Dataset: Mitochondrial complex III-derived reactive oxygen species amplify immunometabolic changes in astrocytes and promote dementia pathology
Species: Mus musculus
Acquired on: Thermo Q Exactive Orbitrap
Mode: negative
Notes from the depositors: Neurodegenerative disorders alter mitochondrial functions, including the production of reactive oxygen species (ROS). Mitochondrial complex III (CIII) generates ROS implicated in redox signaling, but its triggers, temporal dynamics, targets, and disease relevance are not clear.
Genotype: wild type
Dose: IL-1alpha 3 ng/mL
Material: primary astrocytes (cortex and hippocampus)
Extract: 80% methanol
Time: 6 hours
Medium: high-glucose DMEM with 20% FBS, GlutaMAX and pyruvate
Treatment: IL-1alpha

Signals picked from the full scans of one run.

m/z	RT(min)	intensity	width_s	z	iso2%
291.027	9.89	5.3e4	69	-	-
142.025	9.89	4.4e4	58	-	-
311.109	9.91	5.6e5	9	-	-
272.073	9.91	1.7e5	13	-	-
346.126	9.91	1.4e5	16	-	-
267.072	9.91	1.1e5	12	-	-
166.062	9.91	9.7e4	8	-	-
824.329	9.91	9.4e4	14	-	-
209.066	9.91	8.3e4	13	-	-
156.998	9.91	7.9e4	12	-	-
104.035	9.91	7.1e4	18	-	-
371.118	9.91	6.7e4	6	-	-
171.041	9.91	6.5e4	18	-	-
726.268	9.91	5.5e4	11	-	-
256.095	9.91	5.5e4	9	-	-
86.033	9.91	5.2e4	9	-	-
74.025	9.93	5.4e5	5	-	-
245.114	9.93	4.0e5	12	-	-
644.267	9.93	2.5e5	13	1	-
228.064	9.93	2.2e5	20	-	-
469.168	9.93	2.0e5	11	-	-
97.029	9.93	1.3e5	22	-	-
901.368	9.93	1.3e5	9	-	-
442.167	9.93	8.3e4	9	-	-
283.068	9.93	7.4e4	12	-	-
212.065	9.95	5.6e5	13	-	-
132.030	9.95	4.3e5	12	-	-
283.113	9.95	3.9e5	9	-	-
354.072	9.95	1.9e5	24	-	-
290.088	9.95	1.3e5	11	-	-
122.072	9.95	1.1e5	11	-	-
112.052	9.95	8.8e4	22	-	-
212.053	9.95	8.7e4	6	-	-
343.122	9.95	7.7e4	5	-	-
775.335	9.95	6.9e4	6	-	-
392.115	9.95	5.8e4	7	-	-
162.041	9.97	1.3e5	11	-	-
342.119	9.97	1.1e5	9	-	-
227.015	9.97	7.3e4	8	-	-
179.035	9.97	6.0e4	24	-	-
179.049	9.99	2.5e5	25	-	-
132.038	9.99	1.8e5	38	-	-
517.164	9.99	1.7e5	11	-	-
328.125	9.99	1.0e5	6	-	-
413.114	9.99	8.2e4	12	-	-
247.059	9.99	6.7e4	6	-	-
299.099	9.99	5.7e4	9	-	-
139.007	9.99	5.5e4	6	-	-
345.142	10.01	1.5e5	8	-	-
259.004	10.01	8.0e4	7	-	-
271.102	10.03	5.8e5	9	1	-
75.009	10.03	5.1e5	40	-	-
118.045	10.03	3.4e5	9	-	-
330.140	10.03	2.1e5	8	-	-
127.051	10.03	2.0e5	16	-	-
635.253	10.03	1.4e5	11	-	-
121.039	10.03	1.1e5	38	-	-
157.025	10.03	6.7e4	18	-	-
297.981	10.03	6.7e4	8	-	-
259.091	10.05	5.8e5	12	-	-
124.040	10.05	5.5e5	125	-	-
298.100	10.05	3.8e5	16	-	-
307.113	10.05	3.6e5	12	-	-
322.082	10.05	2.6e5	11	-	-
390.147	10.05	1.6e5	7	-	-
202.083	10.05	1.5e5	14	-	-
378.138	10.05	1.5e5	4	-	-
457.156	10.05	1.2e5	8	-	-
858.924	10.05	8.5e4	11	-	-
239.040	10.05	7.9e4	6	-	-
118.038	10.05	7.7e4	12	-	-
298.248	10.05	6.8e4	16	-	-
118.065	10.05	5.6e4	9	-	-
140.994	10.05	4.3e4	35	-	-
170.043	10.07	2.1e5	12	-	-
87.045	10.07	1.4e5	35	-	-
125.018	10.07	6.9e4	9	-	-
111.020	10.09	3.9e5	27	-	-
411.164	10.09	3.9e5	12	1	-
134.047	10.09	3.7e5	41	-	-
305.103	10.09	2.6e5	15	-	-
430.156	10.09	2.4e5	14	-	-
74.530	10.09	2.1e5	15	-	-
414.147	10.09	2.0e5	7	-	-
244.056	10.09	1.3e5	13	-	-
176.009	10.09	1.3e5	9	-	-
262.060	10.09	9.7e4	14	-	-
189.077	10.09	9.4e4	9	-	-
579.200	10.09	9.1e4	7	-	-
129.092	10.09	4.1e4	26	-	-
277.033	10.11	5.7e5	18	-	-
230.052	10.11	4.5e5	19	-	-
137.036	10.11	3.1e5	18	-	-
156.912	10.11	1.5e5	6	-	-
295.089	10.11	1.3e5	8	-	-
450.158	10.11	1.0e5	5	-	-
94.030	10.11	8.8e4	18	-	-
216.099	10.11	4.5e4	9	-	-
237.062	10.11	4.1e4	15	-	-
162.077	10.13	4.0e5	13	-	-
